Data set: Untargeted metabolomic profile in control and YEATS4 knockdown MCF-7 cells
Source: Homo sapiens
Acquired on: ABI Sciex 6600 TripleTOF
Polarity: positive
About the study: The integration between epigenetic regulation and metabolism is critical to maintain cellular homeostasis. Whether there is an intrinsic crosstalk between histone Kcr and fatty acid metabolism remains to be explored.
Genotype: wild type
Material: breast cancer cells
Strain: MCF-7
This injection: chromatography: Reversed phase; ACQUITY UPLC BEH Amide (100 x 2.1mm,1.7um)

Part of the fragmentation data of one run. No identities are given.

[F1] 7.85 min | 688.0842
70.069; 6 | 147.882; 6 | 150.054; 6 | 153.080; 6 | 168.069; 12 | 171.162; 6 | 206.029; 12 | 248.054; 12 | 266.050; 12 | 284.067; 100 | 462.272; 12 | 549.642; 12 | 560.046; 12 | 641.735; 12

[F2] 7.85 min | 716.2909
58.998; 5 | 70.060; 5 | 149.921; 3 | 151.043; 3 | 163.045; 3 | 180.094; 100 | 184.089; 3 | 203.842; 3 | 215.161; 3 | 220.229; 5 | 258.135; 3 | 578.373; 5 | 609.392; 8 | 688.214; 5

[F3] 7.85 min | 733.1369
61.072; 15 | 65.946; 15 | 70.068; 29 | 84.087; 15 | 104.042; 15 | 152.069; 15 | 180.094; 58 | 184.076; 44 | 197.884; 15 | 223.267; 15 | 252.304; 15 | 257.986; 15 | 263.135; 15 | 635.173; 100

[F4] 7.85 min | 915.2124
71.092; 4 | 76.993; 4 | 177.882; 4 | 179.058; 4 | 180.156; 4 | 181.221; 4 | 182.055; 4 | 308.107; 100 | 383.286; 7 | 471.678; 7 | 497.285; 7 | 613.176; 7 | 635.148; 11 | 712.124; 63

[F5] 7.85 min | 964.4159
128.018; 7 | 138.066; 7 | 177.995; 7 | 184.084; 13 | 296.089; 13 | 308.114; 13 | 342.140; 13 | 401.176; 20 | 528.211; 27 | 570.226; 13 | 712.147; 13 | 915.205; 13 | 955.467; 13 | 964.411; 100

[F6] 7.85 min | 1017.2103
173.977; 8 | 205.043; 8 | 224.834; 8 | 228.862; 8 | 236.252; 8 | 275.233; 8 | 282.907; 8 | 324.069; 8 | 425.224; 8 | 484.139; 17 | 613.187; 100 | 614.196; 25 | 964.363; 25 | 964.507; 25

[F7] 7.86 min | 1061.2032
184.078; 13 | 202.974; 13 | 484.120; 13 | 613.187; 19 | 635.169; 13 | 651.118; 13 | 655.716; 13 | 763.848; 13 | 988.529; 13 | 993.161; 13 | 993.750; 13 | 1010.236; 13 | 1017.217; 13 | 1061.205; 100

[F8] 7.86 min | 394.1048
86.036; 6 | 97.052; 35 | 137.059; 3 | 182.083; 100 | 298.054; 3 | 309.074; 5 | 314.120; 3 | 394.103; 12

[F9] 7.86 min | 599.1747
64.024; 31 | 72.081; 31 | 97.037; 31 | 134.049; 31 | 136.066; 78 | 184.084; 47 | 206.061; 31 | 211.031; 62 | 260.096; 31 | 265.047; 31 | 324.049; 31 | 340.069; 100 | 402.348; 31 | 410.040; 31

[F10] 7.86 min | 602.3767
82.019; 7 | 110.075; 7 | 126.063; 7 | 184.078; 11 | 195.122; 11 | 213.127; 27 | 214.137; 11 | 310.185; 14 | 311.190; 18 | 407.251; 57 | 408.244; 100 | 488.254; 14 | 504.305; 11 | 505.303; 23

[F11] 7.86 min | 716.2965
70.068; 4 | 86.098; 2 | 159.192; 2 | 180.092; 100 | 184.131; 2 | 407.251; 2 | 408.252; 4 | 602.160; 2 | 602.370; 2

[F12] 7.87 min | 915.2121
116.021; 2 | 179.056; 2 | 184.080; 4 | 204.097; 2 | 232.039; 2 | 308.099; 100 | 346.173; 2 | 359.323; 2 | 583.080; 4 | 613.173; 4 | 709.883; 2 | 712.124; 79 | 716.395; 2 | 915.218; 6

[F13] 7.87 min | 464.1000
162.083; 3 | 200.853; 3 | 206.081; 5 | 234.077; 3 | 252.083; 100 | 343.035; 4

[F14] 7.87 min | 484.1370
130.053; 22 | 131.049; 22 | 177.038; 37 | 179.056; 15 | 199.076; 15 | 209.009; 22 | 211.035; 15 | 216.904; 15 | 231.047; 43 | 235.037; 37 | 252.081; 47 | 257.088; 15 | 355.094; 100 | 409.105; 30

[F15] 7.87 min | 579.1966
105.936; 28 | 129.068; 28 | 130.057; 28 | 136.064; 28 | 177.040; 28 | 201.038; 28 | 229.037; 28 | 231.047; 28 | 304.067; 100 | 306.079; 28 | 355.083; 28 | 375.119; 28 | 450.139; 69 | 579.201; 41

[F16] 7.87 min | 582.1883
50.022; 20 | 58.038; 20 | 104.111; 20 | 124.094; 20 | 130.052; 20 | 140.029; 20 | 154.986; 20 | 179.052; 20 | 184.085; 20 | 304.064; 40 | 355.094; 80 | 453.135; 40 | 565.153; 40 | 582.188; 100

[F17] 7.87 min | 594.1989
50.019; 50 | 53.991; 50 | 65.952; 50 | 86.099; 50 | 107.887; 50 | 110.137; 50 | 130.039; 50 | 158.059; 50 | 177.034; 100 | 179.056; 100 | 184.074; 50 | 306.099; 100 | 308.109; 100 | 577.187; 100

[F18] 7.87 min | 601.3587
70.069; 3 | 93.042; 3 | 104.110; 3 | 126.058; 3 | 195.118; 7 | 213.131; 21 | 292.187; 3 | 310.187; 15 | 389.249; 3 | 407.242; 100 | 472.129; 3 | 499.695; 3 | 504.308; 13 | 601.363; 86

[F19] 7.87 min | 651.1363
104.107; 3 | 310.197; 3 | 315.179; 3 | 378.027; 5 | 407.248; 9 | 417.186; 3 | 465.068; 3 | 472.132; 3 | 522.101; 12 | 576.097; 3 | 601.349; 10 | 633.123; 9 | 633.371; 3 | 651.136; 100

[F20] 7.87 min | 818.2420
70.069; 8 | 184.080; 21 | 206.061; 41 | 211.107; 3 | 230.829; 3 | 288.895; 3 | 330.138; 8 | 429.224; 5 | 430.220; 5 | 635.183; 5 | 651.143; 12 | 689.172; 5 | 815.709; 5 | 818.248; 100

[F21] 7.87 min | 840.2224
40.034; 36 | 104.105; 36 | 157.029; 18 | 162.010; 18 | 176.097; 18 | 184.082; 36 | 198.787; 36 | 205.251; 18 | 388.166; 36 | 530.099; 36 | 539.756; 36 | 587.708; 36 | 727.378; 36 | 818.216; 100

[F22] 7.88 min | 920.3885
168.072; 15 | 190.092; 8 | 204.090; 8 | 268.101; 8 | 298.124; 12 | 357.152; 12 | 366.145; 8 | 393.171; 15 | 528.211; 40 | 529.342; 8 | 546.213; 8 | 613.197; 8 | 758.319; 15 | 920.386; 100

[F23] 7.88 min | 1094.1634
184.076; 2 | 236.224; 1 | 304.199; 1 | 391.056; 1 | 393.174; 1 | 410.285; 1 | 486.163; 1 | 516.276; 1 | 528.217; 2 | 537.257; 1 | 613.204; 1 | 667.388; 1 | 685.892; 1 | 1094.163; 100

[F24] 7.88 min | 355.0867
40.946; 50 | 45.041; 50 | 75.939; 50 | 84.081; 100 | 124.016; 50 | 131.046; 50 | 135.152; 50 | 146.071; 50 | 155.053; 50 | 163.044; 50 | 177.038; 50 | 179.052; 50 | 184.078; 100 | 190.065; 50

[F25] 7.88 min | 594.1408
152.059; 50 | 163.958; 50 | 177.040; 50 | 184.070; 50 | 185.078; 50 | 195.095; 50 | 199.255; 50 | 215.047; 50 | 220.882; 50 | 223.776; 50 | 230.912; 50 | 231.032; 50 | 231.145; 50 | 251.234; 100

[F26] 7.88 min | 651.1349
98.032; 3 | 108.086; 3 | 214.819; 3 | 241.087; 3 | 259.097; 3 | 298.148; 3 | 315.177; 3 | 344.035; 5 | 378.027; 5 | 447.062; 3 | 522.079; 11 | 576.093; 4 | 633.137; 5 | 651.132; 100

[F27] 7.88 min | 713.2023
170.949; 10 | 179.054; 10 | 184.076; 41 | 190.131; 10 | 308.096; 21 | 309.114; 21 | 409.102; 21 | 509.120; 21 | 522.095; 21 | 550.139; 21 | 584.160; 31 | 638.169; 41 | 651.132; 100 | 713.197; 86

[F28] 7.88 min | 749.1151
69.957; 4 | 114.949; 4 | 155.000; 4 | 173.085; 4 | 184.080; 8 | 224.089; 4 | 247.905; 4 | 267.788; 4 | 272.101; 4 | 293.854; 8 | 633.130; 8 | 651.125; 100 | 707.369; 8 | 713.204; 8

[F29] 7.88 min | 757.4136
70.064; 18 | 86.096; 18 | 141.877; 9 | 184.072; 9 | 186.064; 9 | 198.124; 9 | 204.133; 9 | 211.211; 9 | 213.088; 9 | 228.884; 9 | 286.181; 18 | 651.143; 46 | 721.859; 18 | 757.421; 100

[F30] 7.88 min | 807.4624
55.058; 40 | 70.073; 40 | 72.080; 100 | 74.058; 40 | 84.047; 40 | 86.096; 60 | 174.061; 60 | 211.145; 40 | 242.162; 40 | 355.168; 40 | 757.405; 80 | 757.750; 80 | 800.472; 60 | 807.466; 80

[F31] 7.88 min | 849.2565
70.064; 27 | 72.083; 67 | 652.018; 40 | 669.899; 40 | 675.709; 67 | 676.042; 67 | 676.375; 40 | 708.741; 40 | 709.070; 53 | 709.389; 53 | 737.732; 53 | 755.423; 53 | 755.759; 100 | 842.506; 40

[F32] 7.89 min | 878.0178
72.081; 67 | 429.230; 67 | 521.225; 67 | 574.351; 67 | 595.844; 67 | 633.374; 67 | 646.017; 67 | 652.022; 67 | 689.386; 67 | 708.730; 100 | 709.067; 67 | 717.926; 100 | 718.446; 67 | 767.444; 100

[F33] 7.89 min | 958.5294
238.734; 4 | 272.006; 4 | 313.346; 4 | 510.332; 8 | 828.471; 8 | 877.931; 8 | 878.102; 11 | 890.535; 8 | 893.499; 11 | 910.385; 8 | 933.543; 11 | 933.840; 8 | 936.513; 11 | 958.536; 100

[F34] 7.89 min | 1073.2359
125.853; 2 | 330.087; 2 | 464.138; 3 | 566.205; 3 | 646.200; 3 | 944.201; 4 | 956.144; 3 | 958.153; 3 | 958.292; 3 | 958.392; 9 | 958.519; 12 | 958.654; 4 | 1055.206; 5 | 1073.229; 100

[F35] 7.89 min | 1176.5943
184.078; 14 | 195.838; 7 | 217.068; 7 | 237.812; 7 | 250.061; 7 | 259.190; 7 | 367.162; 14 | 958.384; 14 | 958.540; 14 | 958.667; 14 | 958.797; 14 | 1005.275; 14 | 1073.242; 100 | 1176.599; 49

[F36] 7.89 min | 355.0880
42.934; 50 | 45.911; 50 | 49.908; 50 | 63.960; 50 | 76.908; 50 | 126.021; 50 | 130.874; 100 | 146.120; 50 | 163.040; 50 | 170.121; 50 | 174.066; 50 | 188.912; 50 | 193.143; 50 | 211.902; 50

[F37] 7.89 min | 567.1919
44.971; 8 | 97.031; 8 | 131.049; 8 | 136.066; 16 | 161.815; 8 | 179.052; 26 | 232.217; 8 | 233.079; 8 | 260.103; 8 | 308.099; 100 | 362.944; 8 | 410.041; 12 | 428.052; 8 | 492.125; 12

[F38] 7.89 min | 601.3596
70.067; 6 | 126.062; 6 | 195.127; 8 | 213.131; 18 | 242.055; 4 | 259.084; 4 | 292.177; 4 | 308.104; 4 | 310.182; 13 | 397.161; 4 | 405.998; 4 | 407.251; 100 | 504.305; 18 | 601.357; 97

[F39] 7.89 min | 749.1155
179.850; 4 | 183.158; 4 | 184.078; 8 | 184.202; 4 | 191.856; 4 | 195.105; 4 | 310.177; 8 | 407.237; 21 | 504.293; 8 | 522.079; 8 | 576.104; 8 | 601.350; 25 | 651.129; 100 | 706.409; 8

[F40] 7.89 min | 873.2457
55.922; 11 | 395.058; 23 | 549.991; 23 | 551.159; 34 | 611.170; 23 | 651.143; 34 | 726.190; 23 | 743.205; 23 | 749.171; 23 | 751.096; 23 | 804.881; 23 | 815.120; 23 | 855.237; 100 | 873.237; 71

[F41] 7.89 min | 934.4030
194.936; 2 | 204.095; 7 | 215.774; 2 | 292.829; 2 | 341.132; 2 | 407.189; 7 | 528.224; 7 | 613.184; 5 | 772.362; 5 | 851.501; 5 | 855.216; 5 | 873.092; 5 | 873.279; 9 | 934.408; 100

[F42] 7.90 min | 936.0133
72.080; 1 | 86.095; 3 | 136.915; 1 | 137.944; 1 | 172.180; 1 | 183.137; 1 | 188.040; 1 | 204.087; 1 | 246.779; 1 | 296.128; 1 | 321.836; 1 | 530.216; 3 | 934.403; 9 | 936.006; 100

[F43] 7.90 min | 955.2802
652.363; 24 | 675.718; 31 | 676.039; 50 | 708.731; 76 | 709.064; 24 | 755.412; 67 | 755.763; 45 | 756.088; 31 | 785.112; 100 | 785.447; 66 | 785.782; 24 | 804.447; 31 | 936.036; 60 | 955.281; 81

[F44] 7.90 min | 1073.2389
184.088; 3 | 464.148; 4 | 566.213; 7 | 646.186; 11 | 785.431; 4 | 944.194; 5 | 955.411; 4 | 955.768; 4 | 1057.386; 4 | 1057.615; 4 | 1057.779; 5 | 1057.981; 4 | 1071.578; 4 | 1073.225; 100

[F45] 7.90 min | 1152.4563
85.029; 3 | 145.049; 3 | 163.064; 5 | 184.076; 3 | 325.125; 61 | 451.154; 4 | 487.180; 100 | 613.222; 4 | 649.244; 75 | 811.293; 47 | 955.537; 5 | 973.366; 38 | 1073.207; 11 | 1135.417; 24

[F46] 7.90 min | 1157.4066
127.042; 3 | 183.933; 3 | 325.117; 7 | 487.174; 11 | 613.194; 3 | 649.255; 13 | 741.892; 3 | 811.309; 6 | 955.398; 3 | 955.781; 3 | 973.375; 4 | 1059.705; 3 | 1135.413; 3 | 1157.411; 100

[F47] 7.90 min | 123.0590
41.027; 4 | 42.036; 26 | 46.983; 2 | 48.067; 2 | 52.020; 2 | 53.043; 8 | 58.996; 2 | 68.052; 2 | 78.037; 52 | 79.045; 4 | 80.053; 100 | 96.048; 8 | 106.031; 2 | 123.058; 13

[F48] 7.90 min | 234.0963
56.050; 8 | 78.037; 3 | 80.053; 6 | 83.039; 4 | 84.046; 11 | 106.031; 5 | 123.060; 100

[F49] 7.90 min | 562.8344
56.052; 9 | 78.036; 9 | 80.050; 18 | 84.048; 18 | 121.035; 5 | 123.060; 100 | 129.113; 9 | 134.857; 5 | 136.082; 5 | 155.058; 5 | 269.117; 9 | 463.286; 9 | 503.088; 9 | 562.834; 32

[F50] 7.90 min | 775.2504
176.105; 9 | 177.048; 9 | 184.080; 19 | 195.085; 9 | 200.919; 9 | 225.020; 9 | 274.106; 19 | 484.130; 28 | 550.140; 47 | 562.834; 19 | 647.215; 19 | 739.234; 19 | 757.232; 38 | 775.255; 100

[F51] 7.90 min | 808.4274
72.080; 40 | 86.098; 40 | 170.202; 20 | 170.864; 20 | 174.059; 40 | 330.134; 40 | 429.213; 40 | 533.278; 40 | 622.328; 40 | 739.188; 40 | 775.236; 40 | 775.435; 40 | 799.917; 40 | 808.433; 100

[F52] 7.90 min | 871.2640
72.083; 100 | 84.082; 50 | 86.098; 100 | 139.013; 50 | 146.068; 50 | 184.074; 75 | 303.110; 50 | 702.094; 50 | 702.277; 50 | 702.437; 50 | 808.422; 75 | 842.527; 75 | 842.711; 75 | 842.914; 75

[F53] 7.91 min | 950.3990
138.057; 40 | 276.192; 40 | 292.117; 40 | 298.114; 40 | 328.130; 40 | 335.654; 40 | 366.146; 40 | 387.162; 60 | 401.827; 40 | 423.195; 40 | 460.042; 40 | 528.208; 100 | 565.337; 40 | 788.349; 60

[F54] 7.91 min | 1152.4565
145.052; 3 | 163.069; 5 | 325.125; 86 | 451.169; 2 | 487.184; 100 | 488.192; 2 | 613.215; 2 | 649.244; 81 | 811.309; 58 | 973.357; 33 | 1135.427; 27 | 1152.458; 7

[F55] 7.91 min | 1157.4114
325.127; 2 | 372.742; 1 | 392.275; 1 | 487.184; 9 | 518.339; 1 | 541.452; 1 | 649.248; 5 | 683.587; 1 | 685.908; 1 | 811.309; 5 | 973.379; 5 | 1135.427; 3 | 1152.477; 1 | 1157.415; 100

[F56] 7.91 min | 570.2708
120.847; 20 | 154.034; 20 | 161.151; 20 | 168.054; 20 | 171.089; 20 | 179.043; 20 | 184.080; 20 | 197.185; 20 | 229.175; 20 | 246.154; 100 | 408.213; 40 | 472.038; 40 | 534.106; 40 | 570.276; 80

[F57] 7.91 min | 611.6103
60.047; 63 | 101.075; 53 | 102.058; 74 | 112.042; 28 | 129.070; 79 | 130.053; 88 | 240.111; 100 | 258.117; 42 | 318.141; 47 | 329.156; 31 | 574.816; 71 | 575.072; 67 | 575.318; 42 | 607.327; 56

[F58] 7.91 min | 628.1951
70.067; 60 | 84.078; 40 | 110.146; 40 | 129.103; 80 | 155.084; 40 | 177.044; 40 | 226.128; 60 | 240.113; 60 | 453.306; 60 | 529.993; 60 | 574.826; 60 | 575.076; 100 | 607.337; 60 | 611.587; 80

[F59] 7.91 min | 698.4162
86.099; 16 | 147.039; 8 | 184.082; 8 | 205.084; 8 | 231.231; 8 | 240.954; 8 | 242.731; 8 | 266.252; 8 | 268.112; 16 | 281.875; 8 | 310.197; 16 | 504.299; 62 | 628.373; 32 | 698.424; 100

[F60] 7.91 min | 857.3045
86.100; 6 | 184.076; 6 | 410.240; 3 | 413.226; 6 | 417.706; 3 | 418.953; 3 | 424.153; 3 | 427.195; 3 | 428.907; 3 | 581.216; 6 | 698.412; 14 | 787.422; 6 | 839.291; 12 | 857.313; 100

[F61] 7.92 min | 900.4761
325.132; 3 | 401.731; 3 | 423.227; 3 | 487.193; 3 | 542.097; 3 | 666.158; 3 | 744.589; 3 | 752.125; 3 | 801.913; 5 | 802.403; 8 | 815.458; 3 | 835.095; 3 | 857.330; 8 | 900.474; 100

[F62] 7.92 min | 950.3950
184.080; 10 | 423.181; 10 | 461.956; 10 | 484.117; 5 | 528.211; 30 | 556.789; 10 | 703.413; 10 | 744.133; 10 | 788.349; 10 | 826.337; 10 | 900.470; 20 | 941.786; 10 | 947.812; 10 | 950.392; 100

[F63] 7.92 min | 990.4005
184.074; 23 | 325.125; 100 | 372.197; 15 | 415.257; 15 | 479.087; 15 | 487.190; 71 | 649.244; 67 | 694.433; 15 | 717.219; 15 | 770.559; 15 | 811.317; 15 | 823.298; 15 | 950.418; 15 | 950.734; 15

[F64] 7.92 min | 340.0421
60.083; 8 | 62.991; 8 | 71.073; 8 | 84.045; 8 | 86.099; 36 | 104.111; 8 | 107.998; 8 | 155.086; 8 | 184.078; 8 | 218.927; 12 | 236.937; 15 | 262.958; 100 | 280.970; 12 | 322.041; 15

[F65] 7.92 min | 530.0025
60.955; 20 | 86.102; 40 | 97.032; 100 | 136.066; 40 | 184.080; 40 | 216.993; 40 | 250.097; 80 | 262.962; 60 | 280.909; 80 | 296.968; 40 | 322.028; 40 | 376.949; 40 | 397.178; 40 | 450.036; 40

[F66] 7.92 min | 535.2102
78.941; 13 | 84.051; 9 | 130.057; 22 | 148.065; 49 | 168.063; 9 | 214.080; 17 | 231.098; 13 | 241.096; 9 | 259.107; 17 | 260.089; 9 | 277.108; 100 | 325.117; 9 | 406.165; 52 | 535.205; 58

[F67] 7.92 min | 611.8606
84.048; 26 | 101.072; 37 | 102.058; 54 | 112.042; 33 | 129.070; 73 | 130.057; 65 | 177.038; 37 | 240.108; 100 | 243.051; 26 | 258.119; 26 | 318.133; 34 | 421.102; 69 | 550.133; 33 | 575.066; 84

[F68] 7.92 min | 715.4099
70.068; 50 | 184.078; 50 | 240.108; 50 | 329.156; 75 | 421.108; 50 | 499.969; 50 | 575.069; 100 | 575.332; 50 | 590.878; 50 | 607.081; 75 | 611.845; 75 | 613.361; 75 | 705.730; 75 | 706.066; 100

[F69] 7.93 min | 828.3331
206.871; 9 | 208.112; 9 | 216.098; 9 | 219.104; 9 | 224.180; 9 | 245.790; 9 | 246.216; 9 | 268.891; 9 | 325.122; 47 | 487.196; 19 | 611.838; 19 | 715.406; 100 | 715.745; 65 | 812.422; 19

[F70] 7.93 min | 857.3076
184.068; 7 | 184.973; 7 | 187.948; 7 | 190.127; 7 | 268.142; 7 | 290.362; 7 | 299.181; 7 | 325.125; 7 | 465.751; 14 | 517.207; 14 | 820.430; 14 | 828.452; 14 | 839.287; 14 | 857.309; 100

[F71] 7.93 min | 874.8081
86.100; 17 | 325.135; 43 | 326.137; 17 | 405.149; 17 | 484.142; 35 | 485.145; 17 | 487.190; 35 | 531.122; 17 | 613.184; 100 | 614.183; 35 | 615.190; 17 | 650.258; 17 | 857.322; 43 | 874.812; 35

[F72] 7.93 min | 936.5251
131.001; 12 | 184.082; 12 | 204.217; 12 | 288.294; 12 | 294.122; 12 | 302.682; 12 | 309.156; 12 | 354.329; 12 | 361.174; 25 | 363.263; 12 | 415.216; 12 | 427.241; 12 | 456.976; 12 | 936.523; 100

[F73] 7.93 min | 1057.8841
40.921; 40 | 318.133; 40 | 345.186; 40 | 858.153; 40 | 892.458; 60 | 892.987; 40 | 893.479; 40 | 935.994; 40 | 936.492; 60 | 964.988; 40 | 965.507; 40 | 990.581; 40 | 1014.100; 40 | 1057.880; 100

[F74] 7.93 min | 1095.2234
175.196; 7 | 175.922; 7 | 184.084; 7 | 219.233; 7 | 233.053; 7 | 361.652; 7 | 367.147; 7 | 966.158; 15 | 1054.423; 15 | 1054.624; 15 | 1057.894; 22 | 1058.223; 37 | 1058.424; 15 | 1095.229; 100

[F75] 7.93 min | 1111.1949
234.833; 13 | 284.856; 13 | 288.287; 13 | 304.114; 13 | 317.387; 13 | 321.345; 13 | 375.662; 13 | 387.162; 13 | 416.013; 13 | 1057.693; 27 | 1094.866; 27 | 1095.183; 40 | 1095.606; 27 | 1111.189; 100

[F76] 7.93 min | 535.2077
84.046; 5 | 102.058; 17 | 130.055; 23 | 148.063; 55 | 214.080; 26 | 241.091; 14 | 259.100; 14 | 260.085; 9 | 277.111; 100 | 343.129; 13 | 388.160; 10 | 406.165; 64 | 472.182; 7 | 535.211; 45

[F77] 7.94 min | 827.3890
70.068; 7 | 84.046; 4 | 86.102; 7 | 122.056; 4 | 184.074; 4 | 209.098; 4 | 223.085; 4 | 223.748; 4 | 232.999; 4 | 236.114; 4 | 535.204; 7 | 665.313; 7 | 729.044; 7 | 827.388; 100

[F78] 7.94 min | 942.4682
70.067; 25 | 72.083; 25 | 102.056; 25 | 108.853; 17 | 170.897; 17 | 303.107; 25 | 702.262; 25 | 702.425; 33 | 842.315; 25 | 842.514; 42 | 842.714; 100 | 842.914; 25 | 843.102; 42 | 843.302; 25

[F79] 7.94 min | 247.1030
40.918; 2 | 53.010; 2 | 56.049; 4 | 61.973; 2 | 67.030; 2 | 84.046; 6 | 90.092; 2 | 92.027; 2 | 136.064; 100 | 148.067; 15 | 149.074; 4 | 174.089; 4 | 176.062; 4 | 230.076; 4

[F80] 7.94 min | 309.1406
58.996; 12 | 60.003; 12 | 76.022; 100 | 77.023; 12 | 84.046; 71 | 85.050; 18 | 97.036; 12 | 116.020; 24 | 117.024; 12 | 130.052; 54 | 136.064; 18 | 145.022; 18 | 162.026; 39 | 208.067; 24

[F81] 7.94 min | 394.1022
68.055; 4 | 69.010; 2 | 76.023; 4 | 86.036; 9 | 97.055; 45 | 100.136; 2 | 137.066; 4 | 140.062; 4 | 182.085; 100 | 184.078; 4 | 298.056; 4 | 309.077; 4 | 314.130; 4 | 394.097; 9

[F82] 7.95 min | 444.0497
97.031; 8 | 136.064; 6 | 152.061; 100 | 182.087; 4 | 184.078; 4 | 256.955; 4 | 264.123; 4 | 346.043; 4 | 364.078; 4 | 366.931; 4 | 394.100; 4

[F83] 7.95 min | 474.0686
140.017; 20 | 150.993; 20 | 152.056; 60 | 181.068; 40 | 182.087; 60 | 184.070; 20 | 206.041; 20 | 209.009; 20 | 252.717; 20 | 270.033; 20 | 334.165; 20 | 376.098; 60 | 394.100; 100 | 412.740; 40

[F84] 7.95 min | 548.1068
70.068; 33 | 136.066; 100 | 145.064; 16 | 168.063; 16 | 174.163; 16 | 200.933; 33 | 314.978; 33 | 334.047; 33 | 410.038; 33 | 428.049; 66 | 432.024; 33 | 437.163; 33 | 486.135; 49 | 529.999; 33

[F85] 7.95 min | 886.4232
88.120; 50 | 129.081; 50 | 136.069; 50 | 184.087; 50 | 201.102; 50 | 214.769; 50 | 222.942; 50 | 229.812; 50 | 279.984; 50 | 289.680; 50 | 330.047; 50 | 348.182; 50 | 363.220; 50 | 530.002; 100

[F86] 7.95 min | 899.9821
70.067; 14 | 86.102; 14 | 93.043; 14 | 169.067; 14 | 175.067; 14 | 184.078; 14 | 204.099; 14 | 206.958; 14 | 213.108; 14 | 236.105; 14 | 242.967; 14 | 500.491; 27 | 895.403; 27 | 899.980; 100

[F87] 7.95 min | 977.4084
69.957; 6 | 78.009; 6 | 181.971; 6 | 184.072; 6 | 204.101; 9 | 355.137; 15 | 366.143; 6 | 396.153; 9 | 414.186; 20 | 450.196; 12 | 528.221; 15 | 815.353; 12 | 959.403; 9 | 977.412; 100

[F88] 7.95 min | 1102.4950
184.074; 50 | 234.219; 50 | 244.756; 50 | 308.102; 50 | 342.158; 25 | 349.946; 25 | 368.224; 50 | 435.988; 50 | 613.170; 50 | 720.218; 50 | 977.404; 100 | 977.536; 50 | 1018.867; 50 | 1056.550; 50

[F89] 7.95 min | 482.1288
58.949; 50 | 97.963; 50 | 110.137; 100 | 112.066; 50 | 126.909; 50 | 129.113; 50 | 140.075; 50 | 146.831; 50 | 160.880; 50 | 161.976; 50 | 177.823; 50 | 183.124; 50 | 184.101; 50 | 372.810; 100

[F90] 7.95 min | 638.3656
70.062; 40 | 84.082; 40 | 127.091; 40 | 129.103; 40 | 131.099; 40 | 147.118; 40 | 155.090; 60 | 173.109; 40 | 218.161; 80 | 284.131; 60 | 285.139; 40 | 390.251; 100 | 426.225; 60 | 629.336; 60

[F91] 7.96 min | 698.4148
70.068; 6 | 130.097; 3 | 136.163; 3 | 159.088; 3 | 310.185; 10 | 407.248; 6 | 504.299; 58 | 559.767; 6 | 566.093; 6 | 629.325; 6 | 637.840; 10 | 638.333; 100 | 638.848; 23 | 698.406; 72
